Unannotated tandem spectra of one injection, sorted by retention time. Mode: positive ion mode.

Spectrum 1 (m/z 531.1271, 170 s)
pico m/z 52.020, int. 3
pico m/z 113.021, int. 15
pico m/z 221.047, int. 7
pico m/z 244.830, int. 4
pico m/z 263.056, int. 6
pico m/z 285.041, int. 12
pico m/z 303.323, int. 5
pico m/z 321.016, int. 10
pico m/z 326.884, int. 3
pico m/z 339.028, int. 7
pico m/z 351.129, int. 4
pico m/z 381.957, int. 3
pico m/z 398.909, int. 4
pico m/z 399.087, int. 7
pico m/z 411.083, int. 4
pico m/z 423.084, int. 6
pico m/z 441.031, int. 6
pico m/z 441.095, int. 100
pico m/z 531.127, int. 35

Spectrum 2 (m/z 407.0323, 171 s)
pico m/z 86.068, int. 4
pico m/z 113.147, int. 5
pico m/z 200.025, int. 4
pico m/z 218.816, int. 4
pico m/z 219.114, int. 16
pico m/z 260.076, int. 7
pico m/z 298.998, int. 5
pico m/z 303.319, int. 5
pico m/z 342.989, int. 100
pico m/z 350.999, int. 6
pico m/z 352.986, int. 5
pico m/z 361.000, int. 95
pico m/z 366.006, int. 23

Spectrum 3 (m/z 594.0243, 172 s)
pico m/z 132.842, int. 4
pico m/z 212.069, int. 4
pico m/z 219.064, int. 12
pico m/z 272.020, int. 4
pico m/z 303.346, int. 4
pico m/z 341.982, int. 5
pico m/z 342.990, int. 10
pico m/z 345.883, int. 3
pico m/z 360.999, int. 9
pico m/z 500.991, int. 4
pico m/z 594.024, int. 100

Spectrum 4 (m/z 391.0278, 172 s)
pico m/z 150.037, int. 4
pico m/z 162.037, int. 27
pico m/z 178.032, int. 41
pico m/z 179.040, int. 100
pico m/z 186.037, int. 24
pico m/z 201.048, int. 5
pico m/z 202.057, int. 7
pico m/z 203.040, int. 5
pico m/z 203.064, int. 11
pico m/z 204.048, int. 11
pico m/z 213.048, int. 10
pico m/z 231.059, int. 5
pico m/z 234.014, int. 17
pico m/z 249.025, int. 5
pico m/z 258.014, int. 4
pico m/z 277.019, int. 8
pico m/z 295.021, int. 5
pico m/z 300.997, int. 15
pico m/z 312.996, int. 63
pico m/z 331.007, int. 10
pico m/z 345.028, int. 7
pico m/z 391.028, int. 69

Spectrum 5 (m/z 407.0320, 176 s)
pico m/z 213.960, int. 6
pico m/z 219.111, int. 16
pico m/z 231.973, int. 5
pico m/z 260.075, int. 4
pico m/z 303.311, int. 4
pico m/z 324.980, int. 8
pico m/z 342.990, int. 100
pico m/z 350.997, int. 10
pico m/z 352.987, int. 8
pico m/z 354.889, int. 5
pico m/z 361.000, int. 71
pico m/z 366.005, int. 17

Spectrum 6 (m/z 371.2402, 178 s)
pico m/z 97.974, int. 5
pico m/z 118.848, int. 5
pico m/z 151.076, int. 6
pico m/z 154.160, int. 5
pico m/z 207.193, int. 10
pico m/z 219.107, int. 18
pico m/z 293.023, int. 6
pico m/z 303.341, int. 6
pico m/z 345.004, int. 6
pico m/z 371.242, int. 100

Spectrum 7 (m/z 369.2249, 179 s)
pico m/z 52.907, int. 2
pico m/z 66.944, int. 2
pico m/z 104.998, int. 3
pico m/z 112.141, int. 2
pico m/z 181.170, int. 5
pico m/z 182.172, int. 4
pico m/z 219.121, int. 9
pico m/z 229.074, int. 7
pico m/z 269.105, int. 11
pico m/z 303.318, int. 3
pico m/z 327.078, int. 16
pico m/z 333.170, int. 7
pico m/z 345.027, int. 8
pico m/z 350.996, int. 4
pico m/z 351.182, int. 8
pico m/z 364.002, int. 8
pico m/z 369.226, int. 100

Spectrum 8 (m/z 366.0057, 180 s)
pico m/z 178.159, int. 2
pico m/z 179.162, int. 2
pico m/z 217.818, int. 3
pico m/z 324.979, int. 7
pico m/z 342.990, int. 100
pico m/z 361.000, int. 72
pico m/z 366.007, int. 9

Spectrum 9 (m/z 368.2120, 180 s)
pico m/z 123.043, int. 3
pico m/z 136.062, int. 5
pico m/z 146.060, int. 12
pico m/z 181.170, int. 44
pico m/z 188.070, int. 11
pico m/z 201.126, int. 4
pico m/z 201.797, int. 2
pico m/z 204.176, int. 11
pico m/z 234.136, int. 3
pico m/z 303.320, int. 6
pico m/z 344.992, int. 20
pico m/z 345.033, int. 3
pico m/z 363.001, int. 36
pico m/z 368.212, int. 100

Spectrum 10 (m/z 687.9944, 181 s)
pico m/z 55.019, int. 5
pico m/z 218.779, int. 10
pico m/z 218.805, int. 15
pico m/z 273.011, int. 5
pico m/z 286.837, int. 6
pico m/z 303.316, int. 5
pico m/z 313.986, int. 6
pico m/z 342.990, int. 24
pico m/z 355.960, int. 7
pico m/z 359.946, int. 8
pico m/z 361.000, int. 13
pico m/z 377.959, int. 100
pico m/z 383.993, int. 24
pico m/z 394.090, int. 6
pico m/z 402.003, int. 17

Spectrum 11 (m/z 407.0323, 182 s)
pico m/z 143.085, int. 3
pico m/z 150.023, int. 5
pico m/z 155.879, int. 3
pico m/z 168.801, int. 2
pico m/z 192.884, int. 3
pico m/z 219.110, int. 11
pico m/z 231.972, int. 4
pico m/z 287.146, int. 3
pico m/z 303.312, int. 2
pico m/z 324.980, int. 6
pico m/z 342.941, int. 3
pico m/z 342.990, int. 100
pico m/z 343.038, int. 4
pico m/z 350.999, int. 3
pico m/z 352.986, int. 5
pico m/z 357.008, int. 3
pico m/z 361.000, int. 79
pico m/z 362.189, int. 2
pico m/z 364.988, int. 4
pico m/z 366.007, int. 22
pico m/z 407.037, int. 4

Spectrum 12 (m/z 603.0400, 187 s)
pico m/z 67.003, int. 7
pico m/z 69.937, int. 6
pico m/z 118.052, int. 5
pico m/z 125.056, int. 6
pico m/z 217.180, int. 19
pico m/z 217.205, int. 13
pico m/z 303.340, int. 9
pico m/z 350.997, int. 28
pico m/z 603.040, int. 100

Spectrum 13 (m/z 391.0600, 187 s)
pico m/z 178.032, int. 5
pico m/z 179.040, int. 9
pico m/z 233.090, int. 4
pico m/z 258.013, int. 5
pico m/z 262.862, int. 4
pico m/z 273.893, int. 4
pico m/z 295.021, int. 6
pico m/z 303.331, int. 8
pico m/z 312.997, int. 9
pico m/z 327.019, int. 11
pico m/z 345.028, int. 100
pico m/z 350.150, int. 5
pico m/z 363.038, int. 25

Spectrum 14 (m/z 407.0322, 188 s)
pico m/z 112.947, int. 3
pico m/z 150.023, int. 3
pico m/z 213.961, int. 2
pico m/z 219.114, int. 11
pico m/z 303.335, int. 4
pico m/z 324.981, int. 6
pico m/z 342.990, int. 100
pico m/z 343.038, int. 3
pico m/z 350.998, int. 3
pico m/z 352.981, int. 3
pico m/z 361.000, int. 82
pico m/z 364.988, int. 3
pico m/z 366.006, int. 21
pico m/z 399.022, int. 2

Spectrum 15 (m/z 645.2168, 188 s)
pico m/z 136.998, int. 3
pico m/z 184.985, int. 3
pico m/z 206.854, int. 4
pico m/z 219.119, int. 12
pico m/z 255.063, int. 4
pico m/z 303.337, int. 5
pico m/z 323.149, int. 4
pico m/z 350.998, int. 100
pico m/z 352.998, int. 4
pico m/z 487.084, int. 5
pico m/z 527.118, int. 22
pico m/z 609.193, int. 7

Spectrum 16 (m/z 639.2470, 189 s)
pico m/z 70.066, int. 33
pico m/z 86.097, int. 17
pico m/z 113.063, int. 6
pico m/z 229.075, int. 25
pico m/z 234.731, int. 6
pico m/z 241.111, int. 6
pico m/z 247.085, int. 10
pico m/z 269.106, int. 33
pico m/z 287.117, int. 9
pico m/z 302.150, int. 7
pico m/z 303.334, int. 8
pico m/z 322.324, int. 5
pico m/z 333.174, int. 23
pico m/z 351.184, int. 33
pico m/z 369.195, int. 100
pico m/z 387.206, int. 30

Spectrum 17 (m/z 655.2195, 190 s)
pico m/z 144.958, int. 4
pico m/z 201.037, int. 6
pico m/z 229.052, int. 13
pico m/z 237.058, int. 5
pico m/z 241.051, int. 5
pico m/z 245.047, int. 50
pico m/z 255.067, int. 5
pico m/z 257.082, int. 12
pico m/z 267.068, int. 100
pico m/z 268.067, int. 6
pico m/z 272.788, int. 4
pico m/z 283.062, int. 6
pico m/z 285.078, int. 38
pico m/z 303.319, int. 8
pico m/z 342.990, int. 9
pico m/z 349.146, int. 34
pico m/z 359.999, int. 7
pico m/z 361.001, int. 11
pico m/z 367.154, int. 28

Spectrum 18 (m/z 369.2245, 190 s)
pico m/z 213.080, int. 4
pico m/z 229.075, int. 12
pico m/z 233.035, int. 2
pico m/z 241.111, int. 3
pico m/z 247.085, int. 7
pico m/z 251.095, int. 5
pico m/z 259.122, int. 3
pico m/z 269.106, int. 20
pico m/z 287.116, int. 3
pico m/z 291.985, int. 2
pico m/z 303.305, int. 2
pico m/z 303.341, int. 4
pico m/z 327.080, int. 10
pico m/z 333.173, int. 16
pico m/z 345.029, int. 4
pico m/z 345.994, int. 2
pico m/z 350.998, int. 4
pico m/z 351.181, int. 19
pico m/z 364.002, int. 9
pico m/z 369.229, int. 100

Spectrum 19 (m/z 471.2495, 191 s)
pico m/z 93.891, int. 4
pico m/z 118.966, int. 5
pico m/z 120.081, int. 4
pico m/z 155.114, int. 5
pico m/z 219.125, int. 10
pico m/z 341.186, int. 13
pico m/z 471.249, int. 100

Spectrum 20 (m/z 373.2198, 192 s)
pico m/z 64.082, int. 3
pico m/z 71.892, int. 4
pico m/z 103.054, int. 5
pico m/z 107.049, int. 5
pico m/z 124.936, int. 4
pico m/z 131.049, int. 5
pico m/z 137.107, int. 5
pico m/z 151.185, int. 4
pico m/z 155.087, int. 3
pico m/z 193.170, int. 13
pico m/z 240.902, int. 4
pico m/z 244.061, int. 4
pico m/z 269.044, int. 5
pico m/z 285.159, int. 11
pico m/z 303.314, int. 8
pico m/z 313.197, int. 17
pico m/z 317.150, int. 6
pico m/z 341.222, int. 100
pico m/z 350.002, int. 17
pico m/z 367.995, int. 6

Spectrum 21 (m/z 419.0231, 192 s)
pico m/z 148.022, int. 68
pico m/z 162.037, int. 15
pico m/z 164.017, int. 42
pico m/z 172.022, int. 44
pico m/z 178.032, int. 7
pico m/z 185.029, int. 7
pico m/z 187.032, int. 13
pico m/z 188.040, int. 17
pico m/z 189.048, int. 42
pico m/z 190.031, int. 23
pico m/z 199.033, int. 10
pico m/z 207.035, int. 7
pico m/z 207.071, int. 12
pico m/z 219.999, int. 39
pico m/z 235.006, int. 7
pico m/z 244.912, int. 9
pico m/z 263.005, int. 16
pico m/z 286.980, int. 35
pico m/z 298.981, int. 100
pico m/z 303.318, int. 7
pico m/z 359.000, int. 8
pico m/z 419.022, int. 24

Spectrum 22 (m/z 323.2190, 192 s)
pico m/z 118.998, int. 2
pico m/z 123.044, int. 3
pico m/z 141.960, int. 3
pico m/z 158.862, int. 3
pico m/z 219.099, int. 8
pico m/z 270.855, int. 3
pico m/z 300.063, int. 3
pico m/z 305.172, int. 10
pico m/z 323.220, int. 100

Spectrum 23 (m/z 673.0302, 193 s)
pico m/z 116.986, int. 3
pico m/z 134.952, int. 3
pico m/z 272.778, int. 3
pico m/z 303.314, int. 5
pico m/z 303.347, int. 4
pico m/z 309.010, int. 5
pico m/z 327.017, int. 13
pico m/z 345.028, int. 100
pico m/z 351.150, int. 3
pico m/z 363.039, int. 27
pico m/z 368.048, int. 4
pico m/z 561.112, int. 3
pico m/z 564.683, int. 3

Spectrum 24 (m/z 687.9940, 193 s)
pico m/z 108.947, int. 3
pico m/z 198.872, int. 3
pico m/z 219.118, int. 9
pico m/z 254.057, int. 7
pico m/z 317.782, int. 3
pico m/z 324.978, int. 3
pico m/z 342.990, int. 29
pico m/z 347.677, int. 3
pico m/z 355.963, int. 6
pico m/z 359.947, int. 4
pico m/z 359.993, int. 6
pico m/z 361.000, int. 23
pico m/z 377.906, int. 6
pico m/z 377.959, int. 100
pico m/z 383.992, int. 25
pico m/z 402.003, int. 11
pico m/z 579.826, int. 3
pico m/z 598.137, int. 4

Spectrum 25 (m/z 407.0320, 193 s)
pico m/z 217.120, int. 7
pico m/z 324.979, int. 5
pico m/z 342.990, int. 100
pico m/z 343.039, int. 2
pico m/z 352.986, int. 2
pico m/z 357.004, int. 2
pico m/z 361.000, int. 76
pico m/z 364.986, int. 2
pico m/z 366.005, int. 21

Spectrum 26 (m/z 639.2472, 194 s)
pico m/z 213.079, int. 2
pico m/z 229.075, int. 21
pico m/z 239.096, int. 2
pico m/z 241.111, int. 6
pico m/z 247.086, int. 6
pico m/z 251.094, int. 7
pico m/z 255.090, int. 3
pico m/z 259.122, int. 4
pico m/z 269.106, int. 34
pico m/z 287.117, int. 7
pico m/z 315.163, int. 3
pico m/z 333.173, int. 27
pico m/z 351.184, int. 32
pico m/z 369.116, int. 2
pico m/z 369.195, int. 100
pico m/z 387.205, int. 28
pico m/z 410.222, int. 5

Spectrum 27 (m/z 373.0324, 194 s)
pico m/z 57.002, int. 6
pico m/z 85.122, int. 5
pico m/z 141.968, int. 5
pico m/z 144.042, int. 17
pico m/z 175.964, int. 11
pico m/z 178.831, int. 6
pico m/z 193.169, int. 15
pico m/z 198.999, int. 14
pico m/z 219.101, int. 19
pico m/z 219.125, int. 10
pico m/z 269.044, int. 18
pico m/z 303.333, int. 9
pico m/z 313.199, int. 13
pico m/z 317.150, int. 11
pico m/z 320.799, int. 6
pico m/z 341.222, int. 100
pico m/z 350.004, int. 38
pico m/z 355.023, int. 6
pico m/z 356.028, int. 8
pico m/z 367.996, int. 29
pico m/z 373.034, int. 50

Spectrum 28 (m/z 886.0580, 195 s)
pico m/z 176.903, int. 4
pico m/z 230.889, int. 4
pico m/z 236.966, int. 4
pico m/z 292.034, int. 11
pico m/z 303.311, int. 8
pico m/z 303.350, int. 9
pico m/z 307.361, int. 4
pico m/z 351.763, int. 4
pico m/z 592.876, int. 4
pico m/z 594.024, int. 86
pico m/z 616.006, int. 100

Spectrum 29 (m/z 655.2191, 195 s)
pico m/z 72.938, int. 4
pico m/z 201.035, int. 4
pico m/z 229.052, int. 16
pico m/z 241.052, int. 5
pico m/z 245.047, int. 59
pico m/z 255.068, int. 4
pico m/z 257.082, int. 8
pico m/z 265.052, int. 4
pico m/z 267.068, int. 100
pico m/z 271.062, int. 5
pico m/z 273.040, int. 4
pico m/z 275.057, int. 5
pico m/z 285.078, int. 42
pico m/z 303.341, int. 5
pico m/z 308.094, int. 5
pico m/z 331.136, int. 4
pico m/z 342.991, int. 9
pico m/z 349.146, int. 41
pico m/z 359.992, int. 4
pico m/z 360.998, int. 8
pico m/z 367.156, int. 31
pico m/z 385.168, int. 5

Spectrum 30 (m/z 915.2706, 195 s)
pico m/z 303.338, int. 4
pico m/z 350.001, int. 4
pico m/z 350.998, int. 100
pico m/z 487.086, int. 17
pico m/z 501.097, int. 3
pico m/z 505.094, int. 3
pico m/z 527.118, int. 31
pico m/z 591.187, int. 5
pico m/z 603.042, int. 35
pico m/z 609.192, int. 18
pico m/z 619.297, int. 3
pico m/z 627.203, int. 4

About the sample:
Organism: Staphylococcus
Mass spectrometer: Q Exactive HF
Preparation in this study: Butanol extraction of culture supernatant; LC-MS/MS on Q Exactive HF.
Dataset: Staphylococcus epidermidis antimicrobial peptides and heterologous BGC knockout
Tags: Antimicrobial Peptides, Non-targeted Metabolomics
